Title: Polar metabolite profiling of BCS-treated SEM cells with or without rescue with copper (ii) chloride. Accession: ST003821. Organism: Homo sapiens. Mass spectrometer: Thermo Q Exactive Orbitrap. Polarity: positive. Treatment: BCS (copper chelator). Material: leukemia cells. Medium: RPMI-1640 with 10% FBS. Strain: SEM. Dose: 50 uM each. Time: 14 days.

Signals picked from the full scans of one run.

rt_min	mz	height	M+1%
7.14	184.006	2.8e5	-
7.14	722.505	2.7e5	-
7.14	155.045	2.0e5	-
7.14	170.045	1.8e5	-
7.14	247.087	1.5e5	-
7.14	76.088	1.5e5	-
7.14	287.013	1.2e5	-
7.14	176.992	1.1e5	-
7.14	103.955	8.2e4	-
7.14	131.082	7.4e4	-
7.16	161.056	4.7e5	-
7.16	139.075	8.5e4	-
7.16	276.195	8.3e4	-
7.16	213.059	6.9e4	-
7.19	116.066	6.9e5	16
7.19	176.092	4.5e5	-
7.19	173.092	3.6e5	-
7.19	276.097	2.0e5	-
7.19	260.113	1.2e5	-
7.19	186.087	9.6e4	-
7.19	413.020	9.4e4	-
7.19	164.074	8.2e4	-
7.19	364.106	7.8e4	-
7.19	362.156	7.1e4	-
7.19	537.166	6.5e4	-
7.21	117.068	5.4e5	-
7.21	612.995	2.7e5	-
7.21	422.128	1.4e5	-
7.21	161.107	1.4e5	-
7.21	102.091	7.5e4	-
7.24	156.102	4.1e5	-
7.24	294.054	3.3e5	-
7.24	324.091	2.5e5	-
7.24	289.055	1.6e5	-
7.24	461.206	1.4e5	-
7.24	152.128	1.3e5	-
7.24	244.094	1.1e5	-
7.24	234.149	1.1e5	-
7.24	116.680	9.9e4	-
7.24	169.122	9.1e4	-
7.24	282.115	8.7e4	-
7.24	192.138	8.6e4	-
7.24	169.134	8.4e4	-
7.24	147.047	8.2e4	-
7.24	230.077	8.1e4	-
7.24	165.091	6.4e4	-
7.26	136.112	3.6e5	-
7.26	329.047	3.0e5	-
7.26	231.134	2.2e5	-
7.26	778.510	1.7e5	-
7.26	536.165	1.7e5	-
7.26	270.116	1.1e5	-
7.26	239.128	1.1e5	-
7.26	172.097	1.1e5	-
7.26	329.153	7.8e4	-
7.29	122.080	3.9e5	-
7.29	122.089	3.6e5	-
7.29	121.088	2.8e5	-
7.29	124.089	2.4e5	-
7.29	213.123	1.5e5	-
7.29	152.016	1.3e5	-
7.29	428.020	1.1e5	-
7.29	814.928	1.0e5	-
7.29	279.058	1.0e5	-
7.29	217.107	9.6e4	-
7.29	200.165	8.5e4	-
7.29	417.003	7.7e4	-
7.29	87.104	7.3e4	-
7.29	258.080	7.1e4	-
7.29	613.998	7.0e4	-
7.29	196.126	6.6e4	-
7.31	327.157	4.8e5	-
7.31	122.088	3.6e5	-
7.31	203.175	2.6e5	-
7.31	372.139	2.1e5	-
7.31	146.118	1.8e5	-
7.31	333.171	1.6e5	-
7.31	120.056	1.5e5	-
7.31	506.346	1.5e5	-
7.31	501.389	1.5e5	-
7.31	359.253	1.3e5	-
7.31	115.465	1.3e5	-
7.31	396.197	1.3e5	-
7.31	237.170	1.3e5	-
7.31	228.232	1.2e5	-
7.31	116.681	1.2e5	-
7.31	168.138	1.2e5	-
7.31	335.032	1.0e5	-
7.31	107.070	9.5e4	-
7.31	109.101	8.1e4	-
7.31	365.205	8.0e4	-
7.31	252.997	8.0e4	-
7.31	127.112	7.9e4	-
7.31	279.093	7.4e4	-
7.31	610.178	6.7e4	-
7.33	122.080	3.6e5	-
7.33	157.097	2.6e5	-
7.33	165.113	1.4e5	-
7.33	352.320	1.0e5	-
7.33	237.148	9.7e4	-
7.33	779.512	9.2e4	-
7.33	156.138	8.8e4	-
7.33	498.281	8.1e4	-
7.33	219.019	7.6e4	-
7.33	462.361	7.6e4	-
7.33	202.144	7.3e4	-
7.33	412.388	6.4e4	-
7.36	146.980	6.9e5	-
7.36	116.076	5.5e5	-
7.36	150.128	3.3e5	-
7.36	122.090	2.3e5	-
7.36	150.998	1.2e5	-
7.36	312.126	9.7e4	-
7.36	311.179	9.2e4	-
7.36	330.008	8.5e4	-
7.36	519.259	8.3e4	-
7.36	136.105	7.0e4	-
7.36	202.017	6.8e4	-
7.38	241.155	7.8e5	13
7.38	263.076	2.6e5	-
7.38	158.092	2.2e5	-
7.38	147.092	1.9e5	-
7.38	142.097	1.8e5	-
7.38	164.067	1.4e5	-
7.38	208.075	1.4e5	-
7.38	428.383	1.1e5	-
7.38	354.201	9.5e4	-
7.38	502.243	9.4e4	-
7.41	389.118	1.2e5	-
7.43	200.055	5.1e5	-
7.43	274.056	1.1e5	-
7.43	381.170	8.6e4	-
7.43	235.169	8.3e4	-
7.43	200.128	7.2e4	-
7.43	354.984	6.8e4	-
7.43	185.117	6.6e4	-
7.46	186.124	2.0e5	-
7.46	456.161	1.7e5	-
7.46	325.063	1.2e5	-
7.46	236.149	7.9e4	-
7.46	137.096	6.7e4	-
7.48	378.131	2.8e5	-
7.48	285.107	2.2e5	-
7.48	251.000	1.3e5	-
7.48	217.028	1.2e5	-
7.48	413.021	1.0e5	-
7.48	196.097	8.6e4	-
7.48	276.090	7.6e4	-
7.48	216.196	7.3e4	-
7.51	303.081	5.4e5	-
7.51	132.066	3.3e5	-
7.51	278.076	3.2e5	-
7.51	113.035	1.7e5	-
7.51	192.099	1.6e5	-
7.51	142.086	1.5e5	-
7.51	347.096	1.3e5	-
7.51	182.091	9.3e4	-
7.51	185.111	7.5e4	-
7.51	94.065	7.3e4	-
7.53	119.049	7.1e5	-
7.53	189.123	2.6e5	-
7.53	170.081	1.9e5	-
7.53	139.075	1.1e5	-
7.53	253.155	8.8e4	-
7.53	226.159	8.1e4	-
7.56	150.076	5.0e5	-
7.56	144.096	4.9e5	-
7.56	194.113	1.9e5	-
7.56	155.071	1.4e5	-
7.56	112.076	1.2e5	-
7.56	137.060	1.2e5	-
7.56	150.102	1.0e5	-
7.56	91.054	1.0e5	-
7.56	219.174	9.8e4	-
7.56	198.149	8.8e4	-
7.58	184.108	8.0e5	-
7.58	147.044	7.5e5	-
7.58	153.066	4.7e5	-
7.58	257.090	4.2e5	-
7.58	141.066	3.7e5	-
7.58	129.092	2.4e5	-
7.58	264.155	1.6e5	-
7.58	428.092	1.2e5	-
7.58	141.091	1.2e5	-
7.58	441.269	1.1e5	-
7.58	664.454	9.9e4	-
7.58	126.073	9.4e4	-
7.58	190.102	9.0e4	-
7.58	201.051	8.7e4	-
7.58	164.092	8.5e4	-
7.58	304.085	8.0e4	-
7.58	434.934	7.9e4	-
7.58	417.004	7.8e4	-
7.58	114.073	7.8e4	-
7.58	235.154	7.7e4	-
7.58	143.107	7.5e4	-
7.58	141.051	7.0e4	-
7.58	421.320	6.4e4	-
7.61	128.071	7.2e5	-
7.61	229.154	3.5e5	-
7.61	178.159	2.3e5	-
7.61	188.092	1.7e5	-
7.61	148.087	1.5e5	-
7.61	575.127	1.4e5	-
7.61	435.218	1.2e5	-
7.61	367.092	1.2e5	-
7.61	681.477	1.0e5	-
7.61	370.166	9.3e4	-
7.61	121.065	7.7e4	-
7.61	133.061	7.6e4	-
7.63	440.942	1.7e5	-
7.63	118.065	1.7e5	-
7.63	236.072	9.5e4	-
7.63	169.097	9.4e4	-
7.63	502.243	9.3e4	-
7.63	233.175	8.6e4	-
7.63	175.123	8.1e4	-
7.66	786.158	2.6e5	40
7.66	146.081	2.2e5	-
7.66	170.064	7.7e4	-
7.66	282.116	7.3e4	-
7.68	123.040	1.6e5	-
7.68	230.175	8.2e4	-
7.68	156.138	6.9e4	-
7.71	271.094	6.5e4	-
7.73	151.050	1.3e5	-
7.73	332.097	1.1e5	-
7.73	209.154	1.0e5	-
7.73	129.139	8.3e4	-
7.73	161.092	8.0e4	-
7.73	537.166	6.4e4	-
7.75	224.059	1.4e5	-
7.75	135.076	8.2e4	-
7.75	314.146	6.7e4	-
7.78	261.108	5.1e5	-
7.78	222.134	2.0e5	-
7.78	359.012	1.6e5	-
7.78	273.058	8.5e4	-
7.78	261.058	7.5e4	-
7.78	168.113	6.7e4	-
7.78	137.096	6.6e4	-
7.80	89.034	2.9e5	-
7.80	338.044	1.6e5	-
7.80	159.113	6.6e4	-
7.80	171.102	6.5e4	-
7.83	236.014	3.8e5	-
7.83	230.113	3.0e5	-
7.83	533.983	2.2e5	-
7.83	342.102	1.0e5	-
7.83	400.097	8.8e4	-
7.83	535.979	8.7e4	-
7.83	231.061	8.4e4	-
7.83	226.159	7.1e4	-
7.85	205.028	9.0e4	-
7.88	213.087	3.9e5	-
7.88	277.089	3.4e5	-
7.88	144.102	3.1e5	-
7.88	318.128	2.2e5	-
7.88	176.128	9.8e4	-
7.88	94.065	6.7e4	-
7.90	173.092	5.2e5	-
7.90	209.003	2.3e5	-
7.90	251.988	9.6e4	-
7.90	413.068	7.7e4	-
7.93	391.086	1.4e5	-
7.93	196.108	1.2e5	-
7.93	301.102	7.4e4	-
7.95	249.108	6.3e5	-
7.95	245.113	3.3e5	-
7.95	394.132	1.0e5	-
7.95	313.032	7.3e4	-
7.95	170.045	6.5e4	-
7.95	287.075	6.5e4	-
7.98	257.066	3.4e5	-
7.98	297.057	2.0e5	-
7.98	351.042	1.6e5	-
8.00	329.060	2.8e5	-
8.00	380.147	2.6e5	-
8.00	422.031	1.5e5	-
8.00	354.082	1.3e5	-
8.00	362.156	7.9e4	-
8.03	129.102	7.0e5	-
8.03	194.118	3.5e5	-
8.03	192.039	2.7e5	-
8.03	130.123	2.1e5	-
8.03	244.129	1.9e5	-
8.03	426.986	1.3e5	-
8.03	385.134	1.3e5	-
8.03	597.970	1.1e5	-
8.03	466.117	1.1e5	-
8.03	198.088	9.5e4	-
8.05	233.113	8.3e5	11
8.05	144.138	3.6e5	-
8.05	130.159	3.3e5	-
8.05	361.053	3.2e5	-
8.05	225.048	2.8e5	-
8.05	306.074	2.4e5	-
8.05	211.019	2.3e5	-
8.05	174.076	2.3e5	-
8.05	215.102	1.7e5	-
8.05	290.269	1.2e5	-
8.05	245.066	9.0e4	-
8.05	299.086	9.0e4	-
8.05	214.082	8.6e4	-
8.08	232.081	7.5e5	-
8.08	243.047	2.2e5	-
8.08	220.101	1.9e5	-
8.08	216.050	1.8e5	-
8.08	356.098	1.3e5	-
8.08	283.092	1.3e5	-
8.08	159.040	1.3e5	-
8.08	320.108	1.2e5	-
8.08	522.251	9.9e4	-
8.08	161.096	9.9e4	-
8.08	379.029	9.7e4	-
8.10	333.059	8.2e5	-
8.10	532.131	5.5e5	-
8.10	363.069	5.3e5	-
8.10	182.027	4.8e5	-
8.10	247.129	4.6e5	-
8.10	154.044	3.4e5	-
8.10	123.055	2.5e5	-
8.10	121.040	2.5e5	-
8.10	164.055	2.4e5	-
8.10	332.063	2.3e5	-
8.10	403.136	2.2e5	-
8.10	500.105	2.0e5	-
8.10	366.082	2.0e5	-
8.10	262.049	1.9e5	-
8.10	362.073	1.7e5	-
8.10	362.085	1.4e5	-
8.10	237.196	1.4e5	-
8.10	355.041	1.3e5	-
8.10	117.091	1.3e5	-
8.10	171.064	1.2e5	-
8.10	196.060	1.1e5	-
8.10	383.092	1.0e5	-
8.10	273.072	1.0e5	-
8.13	148.060	7.3e5	-
8.13	84.044	6.9e5	-
8.13	229.082	5.0e5	-
8.13	139.050	4.7e5	-
8.13	328.103	4.4e5	-
8.13	148.097	3.5e5	-
8.13	210.061	3.4e5	-
8.13	349.032	3.1e5	-
8.13	306.014	2.9e5	-
8.13	212.103	2.7e5	-
8.13	501.124	2.4e5	-
8.13	430.134	1.4e5	-
8.13	119.081	1.2e5	-
8.13	267.084	1.2e5	-
8.13	142.123	1.1e5	-
8.15	183.040	4.6e5	-
8.15	159.186	2.9e5	-
8.15	382.069	2.8e5	-
8.15	471.112	2.5e5	-
8.15	211.071	1.5e5	-
8.15	142.134	1.2e5	-
8.17	186.076	7.6e5	-
8.17	98.984	4.1e5	-
8.17	366.114	3.9e5	-
8.17	305.110	2.5e5	-
8.17	193.047	2.5e5	-
8.17	302.052	2.1e5	-
8.17	279.118	1.9e5	-
8.17	123.081	9.9e4	-
8.20	235.092	8.1e5	-
8.20	140.071	3.5e5	-
8.20	413.061	3.0e5	-
8.20	297.097	2.8e5	-
8.20	233.077	2.2e5	-
8.20	345.080	1.3e5	-
8.20	226.071	1.2e5	-
8.22	173.021	7.6e5	-
8.22	170.129	7.3e5	-
8.22	333.081	5.8e5	-
8.22	178.071	4.7e5	-
8.22	227.103	4.7e5	-
8.22	285.013	4.3e5	-
8.22	245.113	3.3e5	-
8.22	495.062	2.3e5	-
8.22	242.066	2.3e5	-
8.22	307.132	2.2e5	-
8.22	158.081	1.9e5	-
8.22	349.090	1.9e5	-
8.22	291.021	1.8e5	-
8.22	127.050	1.8e5	-
8.22	241.082	1.6e5	-
8.22	237.108	1.5e5	-
8.22	347.096	1.3e5	-
8.22	244.093	1.3e5	-
8.25	342.043	8.1e5	-
8.25	497.059	7.7e5	-
8.25	129.055	7.0e5	-
8.25	501.053	7.0e5	-
8.25	179.040	6.6e5	-
8.25	391.052	6.1e5	-
8.25	277.102	6.1e5	-
8.25	285.046	6.0e5	-
